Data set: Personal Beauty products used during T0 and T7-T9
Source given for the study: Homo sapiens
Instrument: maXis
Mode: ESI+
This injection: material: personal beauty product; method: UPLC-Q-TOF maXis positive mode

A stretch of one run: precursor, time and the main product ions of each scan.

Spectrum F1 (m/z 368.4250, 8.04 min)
123.1240(21)
151.1466(18)
175.1336(14)
191.9599(13)
219.1743(13)
236.1002(11)
287.8047(20)
289.3075(14)
299.1967(16)
339.1694(17)
351.6945(23)
363.9839(21)
366.2022(15)
368.4254(100)

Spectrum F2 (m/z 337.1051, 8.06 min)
90.9767(20)
179.0864(20)
195.0630(30)
203.1046(17)
211.2306(3)
211.8234(19)
218.8656(28)
225.1123(15)
251.1316(28)
299.7371(6)
317.2003(22)
332.2201(18)
337.1058(100)

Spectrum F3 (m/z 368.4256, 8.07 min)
107.9715(8)
181.9523(7)
185.8858(6)
190.8983(7)
227.1270(5)
299.8643(7)
303.3064(6)
322.9941(7)
325.0733(7)
349.2346(6)
349.2904(7)
366.2138(5)
366.3508(9)
368.4247(100)

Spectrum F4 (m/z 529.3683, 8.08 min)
82.9458(20)
179.1182(12)
253.0703(15)
257.2398(19)
282.1167(13)
327.2275(13)
383.2223(16)
384.3283(11)
395.3223(20)
469.3276(21)
479.9430(12)
491.8579(14)
526.2971(13)
529.3713(100)

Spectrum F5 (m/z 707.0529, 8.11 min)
231.1050(79)
233.0251(66)
257.0963(78)
270.9628(70)
301.2083(90)
358.7498(71)
393.2852(70)
411.7952(70)
457.9370(89)
548.7141(70)
659.3115(85)
664.1237(77)
704.5845(70)
705.4562(100)

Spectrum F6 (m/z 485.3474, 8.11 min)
172.9908(14)
215.1286(15)
218.9389(13)
219.1979(11)
239.1372(16)
296.9144(15)
301.1807(14)
303.2336(12)
343.2235(17)
354.7321(11)
355.0018(10)
392.0916(18)
467.3699(11)
485.3446(100)

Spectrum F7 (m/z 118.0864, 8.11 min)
96.5119(27)
118.0860(100)

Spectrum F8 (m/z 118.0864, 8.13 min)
109.3767(2)
118.0854(100)

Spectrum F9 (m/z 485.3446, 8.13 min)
188.9859(38)
190.9038(44)
190.9670(52)
275.2569(36)
277.1798(36)
304.1621(26)
306.8203(30)
309.2522(27)
342.7523(25)
405.3659(40)
443.8130(28)
446.1111(28)
463.2575(38)
485.3472(100)

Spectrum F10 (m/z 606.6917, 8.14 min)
133.0779(19)
135.1153(20)
150.0658(17)
235.1909(15)
249.1796(20)
292.1822(17)
294.8080(13)
298.3485(13)
354.3975(13)
355.4121(20)
364.8493(16)
381.3084(20)
529.4121(15)
606.6876(100)

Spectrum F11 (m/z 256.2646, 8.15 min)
89.0604(14)
98.0965(13)
135.0969(18)
149.0570(15)
149.1662(19)
183.1128(15)
217.8727(9)
233.9701(16)
238.2713(19)
241.2233(12)
246.1358(16)
256.2660(100)

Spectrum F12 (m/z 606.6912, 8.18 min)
85.1036(19)
96.9266(21)
178.1115(22)
236.8344(15)
249.1298(17)
268.9676(19)
337.0974(16)
368.3098(17)
450.4852(17)
521.3067(15)
569.5483(18)
603.4144(24)
604.4697(17)
606.6888(100)

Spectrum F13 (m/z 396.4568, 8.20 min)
115.9644(4)
183.0482(5)
206.0076(5)
282.1636(5)
282.3239(6)
285.2140(4)
312.9974(4)
328.9958(4)
331.1793(6)
337.2869(5)
352.1760(4)
366.7544(5)
368.6643(5)
396.4561(100)

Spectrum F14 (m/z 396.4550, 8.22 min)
147.1215(5)
189.0214(5)
200.0674(4)
228.0568(4)
231.1354(5)
240.9545(8)
280.8459(5)
300.0779(5)
316.1354(6)
326.7853(4)
337.2732(13)
351.8439(5)
393.7113(5)
396.4565(100)

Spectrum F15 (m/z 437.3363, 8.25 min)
218.8977(60)
223.0943(74)
231.0929(57)
264.8099(59)
295.1664(57)
299.1057(52)
337.2686(58)
372.2139(69)
378.1679(54)
395.2194(53)
417.5070(81)
419.3248(56)
435.2563(54)
437.3363(100)

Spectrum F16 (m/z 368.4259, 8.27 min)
147.1166(9)
184.8893(10)
188.9776(7)
267.1541(13)
280.2364(16)
285.7007(10)
303.0466(10)
307.2661(13)
327.9002(13)
350.2271(16)
351.0685(7)
352.3846(17)
366.4153(7)
368.4267(100)

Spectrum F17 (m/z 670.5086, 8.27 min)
117.0907(27)
203.1129(28)
218.9212(35)
244.1776(26)
285.8150(24)
355.2490(23)
382.1371(23)
430.2853(24)
487.4016(32)
505.3523(25)
632.6094(25)
667.9608(29)
668.5214(27)
670.5078(100)

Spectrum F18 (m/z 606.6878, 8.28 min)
215.0645(39)
245.2287(28)
268.8920(24)
276.8224(26)
301.2256(28)
321.3063(25)
359.0059(23)
371.0573(28)
387.0572(35)
423.9703(35)
429.9389(37)
545.1248(29)
603.3986(28)
606.6934(100)

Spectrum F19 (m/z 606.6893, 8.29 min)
177.1097(27)
201.1683(17)
211.0397(27)
290.9328(27)
299.3514(17)
301.1806(17)
354.4063(20)
363.1574(21)
519.6592(17)
561.0485(18)
602.0952(18)
604.4042(34)
604.4214(21)
606.6907(100)

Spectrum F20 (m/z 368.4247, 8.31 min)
102.0619(10)
168.0403(7)
184.8923(9)
233.0432(9)
239.0387(7)
263.9726(13)
279.2388(5)
281.8961(6)
320.8680(6)
322.8046(7)
348.1690(9)
352.2017(7)
366.1451(7)
368.4255(100)

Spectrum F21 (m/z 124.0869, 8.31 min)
98.0176(28)
124.0874(100)

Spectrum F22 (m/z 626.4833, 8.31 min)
82.9440(67)
117.0605(41)
141.0934(82)
141.1642(54)
166.1079(43)
184.8896(43)
221.1388(52)
226.0227(50)
271.2672(41)
283.2681(47)
284.2609(44)
296.8731(46)
508.7903(51)
626.4898(100)

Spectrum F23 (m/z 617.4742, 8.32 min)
83.0871(46)
107.9694(75)
134.0842(45)
161.9274(52)
266.2611(65)
283.0923(38)
301.0530(45)
340.9841(44)
344.9012(43)
363.2862(54)
398.2286(50)
414.2717(39)
600.4963(52)
617.4731(100)

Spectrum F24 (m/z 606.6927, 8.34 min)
89.0583(22)
149.0858(27)
170.9753(32)
213.9433(27)
265.0329(30)
267.1310(26)
299.3392(22)
365.1298(35)
456.8947(39)
470.3827(21)
520.2753(22)
551.3290(22)
604.4597(20)
606.6877(100)

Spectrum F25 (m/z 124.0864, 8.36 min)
83.0599(16)
100.0275(11)
124.0870(100)

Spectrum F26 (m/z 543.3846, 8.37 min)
85.1015(14)
140.0680(13)
200.9991(16)
314.1235(18)
317.1326(14)
337.0746(16)
361.1258(12)
423.2992(14)
423.8842(14)
497.2334(16)
514.7672(15)
515.2544(14)
524.4102(14)
543.3848(100)

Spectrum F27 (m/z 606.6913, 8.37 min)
246.1104(15)
298.3494(20)
298.6741(28)
351.1577(16)
352.8100(18)
354.4100(20)
378.7324(13)
409.0482(23)
423.2932(14)
449.2191(13)
516.9661(15)
517.3187(14)
564.1653(17)
606.6910(100)

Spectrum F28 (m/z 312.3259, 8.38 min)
89.0453(18)
100.1211(22)
113.1364(19)
164.9979(11)
181.8183(11)
200.8528(10)
255.0890(11)
256.1442(15)
270.1520(13)
270.2860(14)
271.1430(16)
279.1594(16)
297.9602(18)
312.3275(100)

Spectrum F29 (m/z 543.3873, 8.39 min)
116.9832(40)
172.1186(36)
207.9782(32)
292.0837(50)
297.0516(35)
399.1658(33)
423.3056(34)
441.7383(39)
485.2975(35)
507.0210(35)
507.9525(69)
514.2653(37)
541.4182(61)
543.3836(100)

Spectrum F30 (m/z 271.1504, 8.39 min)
85.1034(68)
95.0837(100)
98.0965(53)
130.9969(51)
133.9808(54)
157.0844(49)
175.0075(67)
177.0067(70)
199.0031(46)
223.0054(44)
242.1441(62)
246.0265(59)
249.0260(92)
266.9171(51)
